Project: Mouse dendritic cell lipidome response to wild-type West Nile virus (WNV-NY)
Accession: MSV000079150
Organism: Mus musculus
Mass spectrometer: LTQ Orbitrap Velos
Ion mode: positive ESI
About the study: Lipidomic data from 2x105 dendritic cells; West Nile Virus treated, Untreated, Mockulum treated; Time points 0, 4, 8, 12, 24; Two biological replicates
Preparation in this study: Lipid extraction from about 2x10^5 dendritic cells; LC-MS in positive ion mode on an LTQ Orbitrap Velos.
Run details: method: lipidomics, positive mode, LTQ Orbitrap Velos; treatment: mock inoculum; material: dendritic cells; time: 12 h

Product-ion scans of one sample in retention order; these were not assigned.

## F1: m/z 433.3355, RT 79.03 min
98.9852: 47; 139.9815: 4; 147.1183: 10; 149.0246: 100; 198.2168: 4; 208.9550: 9; 210.9522: 8; 244.9987: 32; 303.9963: 4; 321.0328: 11; 366.9925: 4; 377.0947: 20

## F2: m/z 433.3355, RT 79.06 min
85.0841: 40; 127.1267: 44; 141.0911: 69; 149.0893: 23; 275.1375: 95; 289.1867: 100; 293.1678: 28; 307.2726: 33; 319.0294: 5; 320.3773: 4; 321.0052: 34; 322.1163: 5; 322.9432: 20; 323.8308: 4; 347.4286: 4; 377.1536: 18; 415.3786: 20; 416.2512: 14

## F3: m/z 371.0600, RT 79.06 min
116.9691: 13; 159.0164: 3; 161.0321: 2; 195.0379: 100; 252.9573: 2; 268.9522: 7; 310.9994: 10; 329.0101: 14; 353.0469: 5; 371.0574: 8

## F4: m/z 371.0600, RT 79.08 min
129.0898: 10; 147.1184: 11; 161.1456: 3; 195.0454: 21; 203.1614: 2; 237.1603: 2; 241.2736: 8; 259.1753: 37; 268.9303: 4; 295.0398: 11; 311.0213: 11; 328.3914: 2; 329.0092: 100; 353.1260: 16; 355.1385: 31

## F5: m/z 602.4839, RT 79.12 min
142.0514: 12; 195.0151: 9; 248.2373: 10; 473.4084: 12; 489.3937: 10; 511.5759: 9; 515.3856: 9; 542.3665: 12; 543.3838: 17; 553.4899: 10; 558.3845: 17; 566.5731: 10; 567.4255: 9; 571.1378: 10; 584.5637: 100; 585.4534: 50; 586.3694: 10; 593.9063: 9

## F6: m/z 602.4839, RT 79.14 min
156.0912: 37; 336.2250: 13; 346.1595: 21; 389.2923: 12; 409.1286: 12; 422.2716: 13; 447.4265: 12; 475.2552: 14; 507.6996: 15; 542.5980: 15; 543.4482: 15; 544.5282: 23; 545.5129: 16; 546.8377: 27; 567.3786: 13; 584.3802: 100; 585.4071: 72; 594.6173: 14

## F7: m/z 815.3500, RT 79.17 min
184.0204: 100; 184.9867: 7; 195.0663: 85; 260.1844: 8; 472.7791: 7; 489.6832: 10; 523.4459: 7; 547.2635: 9; 554.6223: 9; 556.4011: 7; 623.5541: 9; 754.2231: 20; 755.7969: 11; 780.0823: 14; 781.6952: 8; 797.0790: 52; 797.9465: 68; 798.7371: 31

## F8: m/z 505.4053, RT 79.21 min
179.1630: 2; 263.2870: 2; 277.2735: 5; 283.0558: 7; 285.3233: 2; 305.2400: 3; 379.0629: 2; 445.3767: 4; 446.5002: 4; 447.4304: 6; 450.3628: 2; 461.3925: 3; 471.4307: 5; 473.1949: 2; 478.4297: 3; 487.4625: 37; 488.3551: 100; 489.3418: 5

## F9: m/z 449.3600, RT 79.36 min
141.1191: 70; 142.1417: 80; 143.0944: 19; 149.0877: 5; 150.0638: 6; 289.1072: 34; 290.1210: 100; 291.1051: 97; 307.1417: 5; 308.1675: 30; 309.2258: 38; 337.2083: 9; 389.1759: 11; 393.1647: 17; 417.4168: 5; 421.3094: 4; 431.3710: 56; 432.2733: 32

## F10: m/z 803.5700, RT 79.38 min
203.0820: 4; 219.1429: 100; 220.2452: 69; 221.1804: 18; 411.2801: 4; 429.4099: 6; 510.9346: 4; 547.6140: 9; 561.6357: 5; 621.5157: 5; 709.1833: 4; 730.5214: 23; 750.9097: 8; 785.1001: 12; 785.7979: 21; 786.6199: 34; 787.5143: 11; 794.7019: 6

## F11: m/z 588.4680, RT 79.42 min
251.1965: 17; 253.2787: 11; 378.3644: 11; 414.3344: 13; 424.3392: 18; 432.2650: 11; 447.3996: 12; 459.2767: 13; 471.3566: 18; 510.9124: 12; 512.4363: 22; 516.5747: 10; 530.6558: 13; 532.6213: 12; 544.6823: 10; 553.3851: 13; 570.5770: 100; 571.5782: 39

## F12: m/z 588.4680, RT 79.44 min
142.1383: 96; 306.2142: 16; 324.7967: 22; 388.4313: 15; 443.4357: 13; 454.5222: 14; 461.3934: 30; 462.3546: 12; 471.5109: 24; 511.4896: 12; 528.3362: 53; 529.4164: 16; 534.4174: 34; 542.4125: 24; 545.8563: 24; 554.5953: 19; 570.5388: 100; 571.5727: 73

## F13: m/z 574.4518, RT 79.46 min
128.1507: 74; 128.9638: 9; 268.1768: 8; 293.1478: 25; 361.4089: 7; 401.1595: 11; 439.2258: 9; 447.5123: 28; 474.2713: 22; 500.2887: 7; 514.3129: 53; 516.6933: 7; 518.5152: 7; 520.6673: 7; 530.3870: 23; 533.4089: 7; 556.6281: 100; 557.5145: 31

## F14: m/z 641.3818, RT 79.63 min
194.9593: 100; 283.3355: 13; 306.3172: 11; 379.3540: 12; 443.3187: 9; 447.2912: 8; 451.3774: 11; 494.5352: 9; 529.6123: 11; 582.4973: 8; 585.2651: 10; 607.8927: 8; 611.6276: 9; 613.7819: 8; 622.5317: 11; 623.7325: 44; 624.5919: 41; 625.6405: 12

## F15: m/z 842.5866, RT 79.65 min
331.3428: 30; 621.3974: 28; 642.7766: 32; 662.0228: 25; 698.4149: 25; 701.2396: 38; 758.2943: 26; 780.9674: 36; 782.5485: 26; 787.7611: 25; 789.6873: 37; 796.0026: 35; 806.2224: 75; 808.8413: 37; 814.8940: 25; 823.7976: 67; 824.7723: 100; 825.8011: 60

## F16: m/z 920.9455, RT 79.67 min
382.1790: 30; 495.5295: 42; 507.6817: 33; 535.5657: 44; 595.3337: 30; 621.6062: 50; 654.3889: 47; 661.8156: 77; 668.9627: 29; 673.9528: 26; 682.0527: 55; 705.8037: 24; 796.9598: 26; 831.7015: 65; 890.9236: 45; 892.8746: 47; 901.7601: 24; 903.4218: 100

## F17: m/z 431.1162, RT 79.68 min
95.0863: 3; 97.0920: 2; 98.9851: 100; 154.1430: 3; 162.9861: 2; 174.1519: 3; 208.9549: 15; 210.9521: 8; 252.0723: 3; 259.0942: 3; 308.3684: 3; 316.9279: 19; 329.9483: 2; 334.2285: 3; 361.0280: 10; 375.1779: 4; 413.0804: 30

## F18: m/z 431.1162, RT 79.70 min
209.0081: 15; 210.9607: 7; 237.1076: 49; 297.3148: 5; 299.2587: 4; 318.9729: 46; 320.2015: 14; 320.9057: 100; 343.0680: 26; 350.2430: 3; 371.0598: 7; 372.0204: 6; 375.2162: 48; 385.3205: 11; 395.1631: 4; 403.4370: 5; 413.2072: 75; 414.2327: 5

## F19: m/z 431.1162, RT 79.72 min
125.1063: 5; 174.1513: 4; 201.0545: 4; 208.9139: 8; 221.2331: 5; 236.9665: 48; 255.1930: 4; 311.3887: 10; 319.0081: 62; 320.8976: 90; 321.8917: 5; 335.2023: 6; 343.0518: 21; 373.0701: 4; 375.2885: 41; 395.2197: 6; 413.1995: 100; 414.1602: 16

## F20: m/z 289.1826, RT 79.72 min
106.0872: 18; 107.0904: 7; 116.9101: 10; 120.0134: 5; 121.0294: 10; 125.0006: 14; 144.9418: 10; 162.9746: 13; 169.0954: 5; 172.9732: 100; 173.9759: 8; 174.9160: 87; 190.9837: 10; 192.9272: 7; 224.9690: 14; 229.0365: 22; 249.8027: 5; 252.0674: 5

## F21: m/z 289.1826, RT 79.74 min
88.1178: 10; 161.0402: 10; 163.1134: 6; 171.1863: 7; 174.1260: 9; 175.1425: 7; 176.9368: 8; 185.1918: 8; 187.1050: 10; 229.1111: 55; 230.0182: 6; 233.1170: 6; 243.2879: 14; 245.2235: 21; 247.0944: 13; 271.1964: 100; 272.1646: 17; 272.9580: 7

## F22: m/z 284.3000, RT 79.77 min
88.0880: 3; 124.1380: 3; 128.1236: 3; 137.1206: 2; 142.1232: 2; 158.1959: 12; 172.1627: 3; 214.1059: 2; 228.2227: 5; 249.2446: 50; 256.2989: 13; 266.3358: 34; 267.2541: 100; 268.0052: 3

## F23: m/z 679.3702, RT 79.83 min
212.0648: 8; 231.2903: 10; 493.1386: 9; 523.5588: 10; 535.4337: 13; 549.2715: 8; 559.2833: 11; 583.5094: 11; 612.6084: 12; 618.5049: 8; 619.2868: 9; 620.6978: 15; 623.5758: 22; 645.7880: 18; 651.5589: 8; 661.7086: 94; 662.5529: 100; 670.9818: 15

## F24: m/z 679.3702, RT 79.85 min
313.2092: 7; 376.2165: 9; 455.4418: 10; 461.3287: 8; 469.7467: 16; 511.2036: 10; 525.4900: 13; 539.4892: 8; 559.3339: 9; 561.2977: 8; 567.5233: 8; 591.4988: 8; 604.7274: 7; 621.5300: 27; 623.3172: 15; 643.8715: 11; 661.4155: 100; 662.5590: 59

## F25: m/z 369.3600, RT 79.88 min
135.1237: 52; 147.0122: 42; 161.1116: 78; 163.2055: 28; 175.1519: 39; 189.1494: 33; 203.2054: 40; 219.2417: 34; 233.2145: 59; 243.1866: 100; 257.1988: 65; 259.2652: 65; 271.2261: 31; 273.2962: 39; 287.3239: 49; 327.1886: 36; 351.2748: 56; 352.1935: 47

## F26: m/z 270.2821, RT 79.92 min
158.1381: 100; 195.1706: 2; 198.2548: 3; 208.1499: 2; 210.1538: 6; 211.1791: 4; 212.1588: 3; 213.1180: 3; 228.2516: 2; 234.2063: 4; 252.2387: 22; 253.2657: 8; 270.2811: 23

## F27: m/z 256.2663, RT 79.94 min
88.1179: 8; 97.1306: 8; 99.0198: 6; 102.0685: 22; 116.0727: 25; 151.1878: 5; 153.0760: 16; 163.9440: 5; 179.9187: 21; 181.1755: 10; 196.2046: 50; 213.2353: 5; 214.0299: 26; 220.1113: 17; 226.2191: 5; 228.1623: 57; 238.2244: 100; 239.0844: 33

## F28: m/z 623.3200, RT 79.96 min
117.0111: 22; 216.1491: 4; 223.0545: 4; 271.2077: 6; 272.2109: 8; 273.2165: 4; 279.1175: 4; 353.1907: 5; 361.1002: 8; 387.1521: 4; 417.1622: 12; 429.0700: 7; 433.1570: 9; 434.1601: 16; 435.1641: 9; 510.1960: 4; 511.1945: 10; 623.3224: 100

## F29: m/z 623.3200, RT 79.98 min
271.1749: 8; 272.2732: 7; 273.2244: 5; 335.1562: 5; 336.2057: 11; 337.2180: 8; 361.1696: 14; 417.1831: 100; 429.1515: 7; 433.3468: 6; 434.2486: 7; 435.2154: 6; 454.2135: 4; 510.3197: 17; 511.2727: 31; 566.3280: 24; 567.3020: 100; 605.4797: 7

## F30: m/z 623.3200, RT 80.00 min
215.1479: 4; 242.2145: 4; 272.2690: 7; 273.2451: 7; 280.2253: 5; 336.2563: 12; 337.2087: 9; 361.1494: 13; 417.1441: 100; 429.0274: 8; 434.2086: 11; 435.2479: 7; 510.1906: 14; 511.2433: 32; 565.6794: 7; 566.3154: 26; 567.2701: 93; 605.6672: 4

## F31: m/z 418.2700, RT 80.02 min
164.8580: 41; 166.0765: 19; 168.1805: 9; 194.0881: 18; 223.0428: 9; 237.1481: 18; 251.2018: 32; 341.2450: 16; 358.3115: 24; 361.1637: 34; 362.1890: 100; 363.1384: 11; 374.3056: 9; 383.3719: 12; 388.3563: 9; 400.2076: 64; 401.2330: 81; 402.2405: 13

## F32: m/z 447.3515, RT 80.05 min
99.0890: 18; 141.0680: 69; 148.9721: 7; 287.9115: 4; 289.1335: 100; 307.1802: 36

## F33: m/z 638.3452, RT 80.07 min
337.0251: 4; 393.0891: 9; 394.0934: 7; 470.1256: 3; 525.1840: 7; 526.1875: 25; 581.2479: 14; 582.2507: 100

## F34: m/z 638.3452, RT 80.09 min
526.3075: 5; 581.2686: 15; 582.2751: 100; 583.2119: 4; 620.5943: 3; 621.4517: 14

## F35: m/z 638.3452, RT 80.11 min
526.2723: 3; 581.3138: 17; 582.2946: 100; 583.3247: 5; 620.5887: 2; 621.4044: 16

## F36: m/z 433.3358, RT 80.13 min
127.0769: 79; 141.1054: 73; 149.0122: 23; 167.1392: 2; 209.0436: 3; 219.2732: 2; 275.1516: 91; 279.2329: 3; 289.0918: 100; 293.1041: 31; 307.2748: 21; 320.9514: 14; 322.8621: 13; 373.2122: 7; 374.9293: 3; 377.1031: 19; 415.3639: 19; 416.3344: 11

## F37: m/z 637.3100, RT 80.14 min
393.0900: 6; 525.1847: 17; 581.2487: 100; 637.3109: 41

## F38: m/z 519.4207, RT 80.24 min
221.1450: 16; 235.1909: 9; 241.1782: 14; 255.1192: 15; 283.2333: 11; 294.7653: 12; 311.1964: 12; 385.0271: 9; 443.9910: 9; 446.3799: 9; 447.4618: 9; 461.4403: 11; 467.4072: 13; 483.4585: 8; 497.4555: 12; 501.4848: 100; 502.3539: 52; 503.2161: 27

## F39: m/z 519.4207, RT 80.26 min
255.2097: 17; 265.2924: 11; 285.3374: 11; 307.2231: 11; 311.3121: 28; 333.2169: 11; 387.3769: 9; 446.3964: 12; 455.3554: 10; 459.2898: 19; 477.5586: 12; 478.3947: 13; 483.5396: 16; 485.2134: 10; 500.5793: 13; 501.5336: 100; 502.4870: 38; 503.3724: 38

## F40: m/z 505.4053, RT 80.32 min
209.0898: 3; 228.1262: 3; 263.2393: 3; 265.2847: 3; 393.4009: 6; 414.2998: 3; 431.2952: 4; 433.4534: 4; 435.4333: 5; 445.2420: 4; 446.2975: 4; 447.3300: 4; 448.7623: 3; 478.3710: 13; 487.5148: 36; 488.3583: 100; 489.2823: 5; 497.0090: 10

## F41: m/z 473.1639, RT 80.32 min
115.0345: 6; 116.9690: 20; 143.0844: 5; 195.0379: 100; 207.1039: 7; 220.2262: 5; 224.8605: 5; 237.0855: 41; 243.2457: 5; 266.8107: 5; 311.2540: 5; 334.7065: 5; 403.1320: 6; 413.2979: 6

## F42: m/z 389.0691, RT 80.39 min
137.1250: 5; 148.9997: 7; 277.3194: 6; 279.1714: 11; 291.2758: 6; 305.2130: 8; 328.3232: 13; 329.2131: 5; 331.2594: 7; 333.2192: 10; 343.1890: 9; 347.4040: 6; 356.4383: 6; 360.2758: 6; 361.6859: 7; 370.2901: 4; 371.2220: 100; 372.2888: 12

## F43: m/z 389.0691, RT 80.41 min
119.0562: 4; 123.1273: 6; 165.1452: 5; 261.1196: 4; 272.2859: 5; 275.1948: 6; 277.3004: 5; 309.9360: 4; 319.3322: 6; 328.1765: 10; 329.2877: 16; 331.0545: 5; 333.0394: 7; 348.2918: 8; 352.4287: 4; 371.1225: 100; 372.2317: 40; 386.9986: 4

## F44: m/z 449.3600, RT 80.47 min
141.0677: 86; 142.1006: 77; 143.0983: 13; 149.0009: 5; 150.0414: 10; 219.2793: 6; 235.1703: 7; 289.1919: 34; 290.1494: 82; 291.1447: 100; 307.2961: 10; 308.3025: 30; 309.2433: 48; 391.3084: 6; 393.2359: 11; 420.4308: 7; 431.4549: 59; 432.3546: 19

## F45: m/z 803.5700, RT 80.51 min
219.1794: 100; 220.1657: 97; 221.1521: 17; 506.3865: 9; 549.5493: 8; 561.5077: 11; 562.3733: 12; 565.4525: 9; 616.8714: 10; 709.0355: 28; 710.4382: 10; 729.8744: 12; 730.5253: 28; 743.5249: 7; 745.8567: 7; 785.5884: 23; 786.5404: 87; 787.6292: 13

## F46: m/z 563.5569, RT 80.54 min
227.1823: 11; 237.1418: 52; 255.2540: 34; 269.2890: 10; 281.2245: 20; 282.2816: 91; 293.2021: 54; 313.3655: 21; 327.3078: 12; 341.2346: 10; 390.0879: 10; 402.2104: 15; 491.4690: 13; 503.5625: 13; 507.4679: 40; 509.6097: 24; 545.5713: 83; 546.7541: 100

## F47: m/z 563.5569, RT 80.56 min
149.1080: 8; 219.2290: 8; 223.2194: 7; 237.1183: 45; 241.0785: 7; 255.2791: 24; 257.2669: 9; 282.2526: 100; 283.1338: 10; 285.3208: 8; 293.0808: 47; 313.3037: 19; 475.1262: 11; 503.5044: 13; 507.3748: 21; 509.6676: 8; 545.5305: 62; 546.7576: 58

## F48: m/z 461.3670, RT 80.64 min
83.0948: 11; 97.1111: 2; 99.1107: 31; 137.1552: 3; 141.1445: 79; 149.0202: 14; 155.1768: 50; 167.1080: 4; 289.0674: 100; 289.7524: 3; 303.1839: 91; 307.3220: 39; 321.3015: 36; 401.3435: 2; 443.4810: 13; 444.4854: 6; 451.8708: 3

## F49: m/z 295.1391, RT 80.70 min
137.0817: 6; 139.1732: 6; 159.1646: 9; 179.1253: 8; 205.2238: 6; 207.1198: 15; 225.1134: 6; 235.1671: 19; 239.1538: 7; 249.3053: 12; 250.2643: 6; 253.0699: 15; 259.2713: 14; 263.2231: 14; 276.1019: 10; 277.2084: 100; 278.2846: 27; 286.2987: 9

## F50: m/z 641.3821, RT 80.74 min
195.0253: 100; 267.2970: 10; 283.3562: 12; 288.2148: 10; 339.9550: 9; 405.2760: 9; 419.4258: 9; 421.3972: 18; 476.9178: 9; 509.3072: 11; 526.3068: 10; 538.6220: 11; 581.2576: 14; 583.5128: 25; 605.9286: 10; 622.8524: 17; 623.5638: 33; 624.4516: 48

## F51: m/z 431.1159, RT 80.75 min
98.9851: 100; 170.9286: 2; 195.0359: 3; 208.9551: 27; 210.9517: 14; 222.8044: 2; 226.9531: 2; 282.2765: 3; 316.9289: 20; 320.9219: 3; 322.8701: 3; 361.0316: 10; 413.0802: 31

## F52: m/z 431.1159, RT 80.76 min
125.1229: 4; 141.1147: 6; 208.9354: 9; 210.9677: 8; 237.0440: 46; 283.1517: 4; 297.2975: 4; 311.3160: 6; 318.9125: 54; 319.8847: 6; 320.9117: 100; 321.9274: 4; 341.1228: 6; 343.0179: 49; 371.2329: 8; 375.1939: 33; 413.1609: 81; 414.1476: 13

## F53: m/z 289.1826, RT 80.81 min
95.9947: 5; 106.0871: 12; 116.9101: 24; 121.0296: 12; 125.0016: 10; 144.9406: 10; 160.9783: 10; 172.9734: 79; 174.9161: 100; 174.9479: 6; 174.9724: 7; 175.9308: 8; 181.1360: 6; 228.2058: 9; 229.0352: 9; 239.2881: 6; 242.9590: 5; 271.2103: 9

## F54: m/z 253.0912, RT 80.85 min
89.1160: 4; 133.1708: 4; 137.0693: 6; 150.9509: 7; 169.1230: 11; 175.2168: 8; 177.0095: 7; 183.1698: 5; 189.0901: 6; 192.9268: 100; 195.0709: 34; 197.1818: 13; 207.2003: 8; 210.9641: 76; 217.1881: 9; 221.1166: 13; 225.0783: 4; 235.1907: 61

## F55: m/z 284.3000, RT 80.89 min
109.1419: 2; 127.0649: 3; 150.1295: 3; 158.0551: 12; 165.1677: 3; 172.1930: 3; 196.2167: 3; 199.2304: 4; 213.1421: 3; 224.1646: 4; 247.3091: 6; 248.2655: 17; 249.2415: 56; 256.2789: 11; 266.2679: 33; 267.2694: 100; 268.0322: 3; 284.2997: 50

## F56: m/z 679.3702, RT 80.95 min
313.2832: 8; 383.2806: 8; 469.2819: 7; 472.8109: 7; 475.2368: 10; 479.1964: 10; 489.3835: 7; 511.7349: 7; 581.3291: 11; 585.2256: 7; 605.4806: 7; 619.7656: 8; 623.4923: 27; 637.5681: 7; 644.3173: 18; 645.9446: 7; 661.5513: 93; 662.5079: 100

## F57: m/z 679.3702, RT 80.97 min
393.2249: 13; 443.3737: 9; 475.5535: 8; 487.2802: 7; 508.5504: 11; 525.6108: 10; 533.4841: 12; 581.4999: 14; 619.4785: 30; 620.7885: 8; 623.3754: 9; 645.4691: 21; 649.5037: 16; 651.4926: 27; 660.8875: 34; 661.9084: 100; 662.5818: 58; 671.0834: 21

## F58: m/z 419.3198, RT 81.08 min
123.0644: 4; 127.1573: 55; 149.1015: 28; 167.1005: 5; 227.0122: 5; 261.2219: 17; 275.1964: 100; 276.2824: 5; 289.2443: 10; 293.1248: 42; 307.1243: 15; 318.0155: 4; 359.2890: 5; 361.2560: 5; 363.2982: 11; 401.3599: 27; 402.3973: 15; 411.0572: 4

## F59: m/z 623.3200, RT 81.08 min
117.0109: 21; 271.2074: 5; 272.2111: 8; 273.2151: 7; 280.1208: 5; 335.1777: 4; 336.1823: 5; 353.1915: 8; 361.0993: 8; 387.1532: 4; 417.1627: 18; 429.0683: 6; 433.1569: 7; 434.1600: 18; 435.1646: 10; 510.1942: 6; 511.1952: 11; 623.3223: 100

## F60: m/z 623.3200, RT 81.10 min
242.1457: 5; 271.2885: 6; 272.1584: 7; 273.1860: 4; 336.1025: 10; 337.2258: 8; 361.1216: 14; 417.1099: 84; 429.0372: 5; 433.2005: 4; 434.1933: 9; 454.0387: 5; 510.1770: 15; 511.1380: 30; 566.1766: 24; 567.2546: 100; 605.3500: 4; 606.2626: 4
